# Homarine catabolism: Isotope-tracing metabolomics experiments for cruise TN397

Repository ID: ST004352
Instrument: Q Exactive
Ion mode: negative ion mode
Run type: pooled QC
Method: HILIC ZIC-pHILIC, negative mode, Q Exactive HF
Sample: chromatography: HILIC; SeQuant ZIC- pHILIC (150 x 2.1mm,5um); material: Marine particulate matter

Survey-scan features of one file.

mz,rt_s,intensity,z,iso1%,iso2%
174.078,502,1.0e5,-,-,-
158.046,502,9.8e4,-,-,-
146.035,502,9.6e4,-,-,-
72.992,502,9.4e4,-,-,-
184.062,502,8.7e4,-,-,-
68.024,502,8.6e4,-,-,-
73.016,502,8.2e4,-,-,-
201.078,502,8.2e4,-,-,-
188.057,502,7.9e4,-,-,-
142.040,502,7.1e4,-,-,-
150.030,502,6.4e4,-,-,-
117.045,502,6.2e4,-,-,-
160.062,503,1.5e5,-,-,-
113.035,503,1.5e5,-,-,-
161.046,503,1.5e5,-,-,-
179.057,503,1.3e5,-,-,-
198.078,503,1.3e5,-,-,-
119.060,503,1.0e5,-,-,-
301.889,503,8.5e4,-,-,-
330.862,503,8.2e4,-,-,-
213.089,503,7.9e4,-,-,-
77.968,503,6.1e4,-,-,-
151.050,503,6.1e4,-,-,-
96.044,503,4.7e4,-,-,-
211.073,503,4.4e4,-,-,-
143.107,504,1.5e5,-,-,-
85.040,504,6.9e4,-,-,-
173.046,505,1.0e5,-,-,-
115.029,505,6.5e4,-,-,-
284.268,505,5.9e4,-,-,-
239.106,505,5.1e4,-,-,-
65.997,506,3.8e5,-,-,-
76.987,506,3.6e5,-,-,-
107.024,506,3.2e5,-,-,-
171.067,506,3.1e5,-,-,-
108.019,506,3.0e5,-,-,-
98.024,506,2.3e5,-,-,-
146.071,506,1.9e5,-,-,-
98.035,506,1.4e5,-,-,-
61.004,506,1.4e5,-,-,-
160.051,506,1.3e5,-,-,-
94.004,506,1.2e5,-,-,-
139.050,506,1.0e5,-,-,-
112.039,506,9.4e4,-,-,-
99.055,506,8.4e4,-,-,-
123.067,506,7.6e4,-,-,-
205.073,506,6.7e4,-,-,-
100.003,506,6.0e4,-,-,-
80.024,506,5.6e4,-,-,-
119.048,506,5.1e4,-,-,-
154.061,506,5.0e4,-,-,-
214.077,506,4.9e4,-,-,-
159.030,506,4.8e4,-,-,-
154.086,508,5.1e4,-,-,-
80.011,508,5.0e4,-,-,-
165.019,509,7.3e4,-,-,-
188.093,509,6.2e4,-,-,-
95.060,509,5.7e4,-,-,-
105.018,509,5.7e4,-,-,-
109.051,509,5.2e4,-,-,-
114.935,510,4.4e4,-,-,-
129.055,510,5.7e4,-,-,-
157.011,510,5.1e4,-,-,-
79.956,510,5.1e4,-,-,-
76.990,510,4.7e4,-,-,-
74.993,511,2.9e5,-,-,-
136.039,511,1.0e5,-,-,-
228.070,511,5.4e4,-,-,-
136.990,511,4.3e4,-,-,-
121.059,511,3.9e4,-,-,-
178.072,511,3.8e4,-,-,-
90.970,512,2.6e5,-,-,-
135.970,512,6.4e4,-,-,-
75.993,512,4.6e4,-,-,-
235.121,512,3.6e4,-,-,-
172.957,513,1.6e5,-,-,-
147.030,513,5.8e4,-,-,-
93.045,513,5.4e4,-,-,-
176.082,513,5.3e4,-,-,-
155.036,513,4.8e4,-,-,-
147.067,514,2.9e5,-,-,-
121.040,514,1.9e5,-,-,-
133.059,514,9.7e4,-,-,-
148.062,514,8.0e4,-,-,-
242.104,514,4.6e4,-,-,-
135.055,515,1.1e5,-,-,-
164.082,515,8.1e4,-,-,-
142.040,515,5.9e4,-,-,-
122.071,515,5.8e4,-,-,-
193.073,515,5.4e4,-,-,-
79.029,515,5.4e4,-,-,-
82.960,515,5.4e4,-,-,-
143.035,515,4.7e4,-,-,-
154.946,515,4.5e4,-,-,-
171.138,516,3.7e4,-,-,-
146.045,517,3.7e4,-,-,-
61.036,518,8.1e4,-,-,-
176.904,520,9.3e4,-,-,-
134.960,520,5.9e4,-,-,-
151.039,520,4.8e4,-,-,-
61.027,521,8.2e4,-,-,-
174.906,521,1.0e5,-,-,-
92.927,522,8.0e4,-,-,-
61.037,522,4.9e4,-,-,-
180.052,524,1.8e5,-,-,-
300.009,524,4.6e4,-,-,-
139.937,524,3.9e4,-,-,-
242.078,525,6.3e4,-,-,-
191.093,525,4.7e4,-,-,-
302.007,526,4.9e4,-,-,-
61.027,527,9.2e4,-,-,-
135.038,527,3.7e4,-,-,-
77.968,528,4.4e4,-,-,-
136.891,529,1.6e5,-,-,-
129.030,529,6.6e4,-,-,-
137.940,530,1.8e5,-,-,-
203.093,530,4.3e4,-,-,-
61.003,531,8.6e4,-,-,-
142.040,531,5.1e4,-,-,-
188.057,531,4.7e4,-,-,-
284.268,531,3.8e4,-,-,-
123.067,532,6.5e4,-,-,-
136.877,532,6.3e4,-,-,-
178.036,532,5.2e4,-,-,-
85.040,532,4.5e4,-,-,-
230.105,532,4.3e4,-,-,-
199.170,532,4.3e4,-,-,-
132.867,533,6.8e4,-,-,-
204.088,533,6.3e4,-,-,-
185.949,533,5.1e4,-,-,-
154.087,533,4.1e4,-,-,-
255.882,533,3.6e4,-,-,-
160.097,534,6.5e4,-,-,-
159.905,534,4.9e4,-,-,-
152.002,534,4.1e4,-,-,-
324.009,534,3.9e4,-,-,-
96.008,534,1.1e5,-,-,-
120.019,534,8.3e4,-,-,-
169.833,534,6.9e4,-,-,-
123.030,534,4.6e4,-,-,-
164.082,534,4.5e4,-,-,-
149.054,534,4.2e4,-,-,-
158.035,534,3.7e4,-,-,-
187.062,535,1.0e5,-,-,-
115.029,535,4.8e4,-,-,-
133.051,536,4.0e5,-,-,-
107.043,536,3.7e5,-,-,-
61.004,536,8.4e4,-,-,-
156.056,536,8.1e4,-,-,-
101.023,536,7.8e4,-,-,-
166.062,536,7.7e4,-,-,-
151.062,536,7.2e4,-,-,-
158.046,536,7.1e4,-,-,-
201.089,536,5.9e4,-,-,-
154.061,536,5.3e4,-,-,-
153.030,536,4.5e4,-,-,-
195.044,536,4.3e4,-,-,-
139.062,536,3.9e4,-,-,-
164.057,536,3.7e4,-,-,-
176.057,536,3.5e4,-,-,-
163.062,537,4.4e5,-,-,-
122.035,537,3.9e5,-,-,-
66.008,537,2.9e5,-,-,-
76.987,537,2.6e5,-,-,-
189.078,537,1.7e5,-,-,-
135.067,537,1.3e5,-,-,-
152.046,537,1.1e5,-,-,-
108.039,537,8.8e4,-,-,-
104.024,537,8.5e4,-,-,-
150.030,537,7.0e4,-,-,-
178.061,537,6.4e4,-,-,-
193.073,537,6.0e4,-,-,-
98.955,537,6.0e4,-,-,-
167.836,537,5.7e4,-,-,-
201.078,537,5.6e4,-,-,-
176.046,537,4.4e4,-,-,-
171.831,537,3.7e4,-,-,-
61.017,538,3.7e5,-,-,-
84.019,538,1.5e5,-,-,-
216.089,538,1.2e5,-,-,-
140.046,538,1.1e5,-,-,-
256.059,538,9.0e4,-,-,-
186.043,538,6.2e4,-,-,-
109.051,538,6.0e4,-,-,-
174.067,538,5.6e4,-,-,-
126.030,538,5.1e4,-,-,-
191.057,538,5.0e4,-,-,-
146.054,538,5.0e4,-,-,-
211.038,538,4.5e4,-,-,-
293.176,538,3.8e4,-,-,-
93.018,538,3.5e4,-,-,-
164.046,539,8.6e4,-,-,-
155.035,539,4.8e4,-,-,-
160.028,539,3.7e4,-,-,-
137.054,539,3.7e4,-,-,-
139.050,540,6.5e4,-,-,-
210.078,540,6.1e4,-,-,-
157.011,540,4.1e4,-,-,-
85.003,540,4.0e4,-,-,-
162.078,541,8.1e4,-,-,-
184.062,541,8.1e4,-,-,-
174.078,541,8.0e4,-,-,-
200.094,541,7.4e4,-,-,-
179.057,541,7.2e4,-,-,-
270.112,541,7.0e4,-,-,-
158.072,541,6.1e4,-,-,-
176.082,541,5.2e4,-,-,-
122.071,541,4.9e4,-,-,-
199.073,541,4.4e4,-,-,-
131.043,541,4.0e4,-,-,-
94.004,542,8.4e4,-,-,-
137.046,542,6.9e4,-,-,-
119.035,542,6.2e4,-,-,-
228.089,542,5.9e4,-,-,-
143.035,542,5.3e4,-,-,-
129.055,542,4.7e4,-,-,-
284.268,542,4.0e4,-,-,-
115.014,542,4.0e4,-,-,-
117.045,542,4.0e4,-,-,-
244.083,543,3.9e5,1,16,-
130.956,543,3.4e5,-,-,-
186.018,543,9.9e4,-,-,-
170.996,543,7.3e4,-,-,-
133.015,543,6.0e4,-,-,-
91.039,543,3.7e4,-,-,-
134.894,544,4.4e5,-,-,-
209.934,544,1.1e5,-,-,-
135.894,544,6.2e4,-,-,-
211.931,544,4.4e4,-,-,-
97.003,544,3.6e4,-,-,-
61.036,545,6.3e4,-,-,-
152.038,545,3.8e4,-,-,-
210.931,545,3.5e5,-,-,-
132.953,545,1.4e5,-,-,-
167.012,545,1.1e5,-,-,-
95.975,545,6.6e4,-,-,-
328.169,545,4.8e4,-,-,-
184.927,545,3.7e4,-,-,-
154.086,545,3.5e4,-,-,-
185.949,546,3.9e4,-,-,-
82.040,547,4.0e5,-,-,-
210.059,547,4.6e4,-,-,-
95.979,548,4.1e5,-,-,-
312.909,548,8.8e4,-,-,-
288.909,548,5.7e4,-,-,-
155.910,549,2.5e5,-,-,-
157.907,549,1.9e5,-,-,-
286.912,549,1.3e5,-,-,-
112.922,549,9.4e4,-,-,-
291.067,549,6.5e4,-,-,-
214.081,549,6.5e4,-,-,-
232.924,549,6.4e4,-,-,-
159.905,549,6.3e4,-,-,-
182.929,549,6.1e4,-,-,-
138.874,549,5.7e4,-,-,-
330.919,550,1.0e5,-,-,-
332.916,550,7.2e4,-,-,-
248.766,550,4.5e4,-,-,-
154.947,550,3.7e4,-,-,-
188.057,550,3.6e4,-,-,-
314.906,550,3.4e4,-,-,-
289.070,551,1.9e5,-,-,-
194.804,551,4.4e4,-,-,-
258.099,552,6.4e4,-,-,-
329.923,552,4.0e4,-,-,-
61.004,553,6.1e4,-,-,-
258.921,553,5.7e4,-,-,-
174.025,553,3.8e4,-,-,-
204.089,553,3.5e4,-,-,-
412.148,555,7.4e4,-,-,-
156.911,555,4.3e4,-,-,-
154.017,556,1.7e5,-,-,-
74.961,556,4.6e4,-,-,-
79.029,556,3.7e4,-,-,-
93.028,556,3.5e4,-,-,-
146.046,556,3.5e4,-,-,-
228.089,556,3.5e4,-,-,-
257.939,556,2.1e5,-,-,-
259.936,556,5.8e4,-,-,-
201.089,556,4.8e4,-,-,-
178.062,556,4.7e4,-,-,-
77.968,556,4.3e4,-,-,-
148.062,556,3.9e4,-,-,-
109.051,556,3.6e4,-,-,-
213.089,557,5.2e4,-,-,-
158.072,557,5.1e4,-,-,-
176.057,557,3.4e4,-,-,-
93.008,558,2.5e5,-,-,-
117.020,558,5.1e4,-,-,-
211.073,558,3.7e4,-,-,-
108.936,560,6.3e4,-,-,-
174.067,561,4.7e4,-,-,-
94.956,562,5.7e4,-,-,-
183.951,563,6.1e4,-,-,-
134.864,564,4.8e4,-,-,-
329.923,565,4.1e4,-,-,-
180.066,565,3.9e4,-,-,-
259.130,567,5.1e4,-,-,-
119.035,567,3.6e4,-,-,-
116.034,567,3.5e4,-,-,-
172.028,568,1.2e5,-,-,-
135.067,568,1.7e5,-,-,-
196.065,568,1.7e5,-,-,-
202.073,568,1.3e5,-,-,-
179.057,568,8.5e4,-,-,-
166.061,568,7.8e4,-,-,-
225.089,568,6.9e4,-,-,-
191.057,568,5.3e4,-,-,-
204.089,568,5.3e4,-,-,-
94.040,568,5.2e4,-,-,-
188.093,568,5.1e4,-,-,-
188.057,568,4.9e4,-,-,-
191.093,568,4.7e4,-,-,-
127.050,568,4.6e4,-,-,-
205.073,568,4.6e4,-,-,-
199.073,568,4.5e4,-,-,-
132.019,568,4.3e4,-,-,-
239.106,568,4.2e4,-,-,-
143.035,568,3.6e4,-,-,-
94.924,569,3.8e5,-,-,-
178.062,569,4.4e4,-,-,-
185.949,569,3.8e4,-,-,-
92.032,569,3.7e4,-,-,-
99.019,571,1.1e5,-,-,-
79.956,571,3.8e4,-,-,-
61.017,572,3.5e5,-,-,-
174.025,572,5.6e4,-,-,-
96.918,572,5.4e4,-,-,-
112.985,572,4.4e4,-,-,-
248.767,572,4.0e4,-,-,-
175.072,572,3.8e4,-,-,-
61.017,573,4.1e5,-,-,-
92.959,573,1.2e5,-,-,-
111.055,573,9.9e4,-,-,-
213.089,573,6.1e4,-,-,-
61.005,575,4.3e4,-,-,-
96.921,576,7.0e4,-,-,-
152.995,577,2.1e5,-,-,-
114.055,577,1.3e5,-,-,-
156.997,577,6.7e4,-,-,-
94.924,578,3.4e5,-,-,-
61.001,578,2.4e5,-,-,-
116.034,579,3.5e4,-,-,-
116.927,579,4.4e4,-,-,-
214.081,579,3.4e4,-,-,-
87.971,580,2.2e5,-,-,-
71.013,580,3.5e4,-,-,-
95.979,582,2.2e5,-,-,-
282.085,582,6.3e4,-,-,-
80.916,583,4.1e5,-,-,-
248.053,585,2.3e5,-,-,-
318.061,585,6.6e4,-,-,-
180.066,585,4.8e4,-,-,-
92.927,586,4.4e5,-,-,-
78.918,586,3.6e5,-,-,-
131.001,588,4.9e4,-,-,-
116.001,588,4.8e4,-,-,-
73.016,588,4.4e4,-,-,-
160.028,588,4.4e4,-,-,-
355.985,591,4.4e4,-,-,-
96.921,592,7.1e4,-,-,-
187.097,592,5.2e4,-,-,-
115.029,592,6.1e4,-,-,-
155.036,592,4.0e4,-,-,-
450.140,595,1.3e5,-,-,-
168.033,595,4.4e4,-,-,-
92.927,596,4.5e5,-,-,-
74.939,597,3.6e5,-,-,-
452.137,597,5.1e4,-,-,-
215.009,597,4.5e4,-,-,-
196.801,597,3.5e4,-,-,-
414.164,598,7.2e4,-,-,-
195.044,598,4.8e4,-,-,-
73.016,600,3.6e4,-,-,-
74.939,601,3.8e5,-,-,-
99.019,601,1.0e5,-,-,-
145.017,601,3.6e4,-,-,-
161.046,602,7.7e4,-,-,-
61.998,603,3.6e4,-,-,-
162.096,604,3.1e5,1,6,-
143.045,604,5.9e4,-,-,-
168.060,604,4.1e4,-,-,-
141.066,604,1.0e5,-,-,-
202.040,604,7.8e4,-,-,-
259.936,604,4.7e4,-,-,-
253.093,604,4.5e4,-,-,-
96.986,604,3.6e4,-,-,-
143.035,604,3.5e4,-,-,-
166.063,605,1.1e5,-,-,-
105.018,605,6.8e4,-,-,-
204.037,605,5.3e4,-,-,-
74.939,606,3.9e5,-,-,-
289.070,606,3.1e5,1,15,37
312.909,606,3.7e4,-,-,-
155.011,607,9.7e4,-,-,-
201.078,607,3.7e4,-,-,-
437.486,607,3.5e4,-,-,-
164.038,608,3.8e4,-,-,-
213.089,609,3.6e4,-,-,-
89.969,610,3.7e5,-,-,-
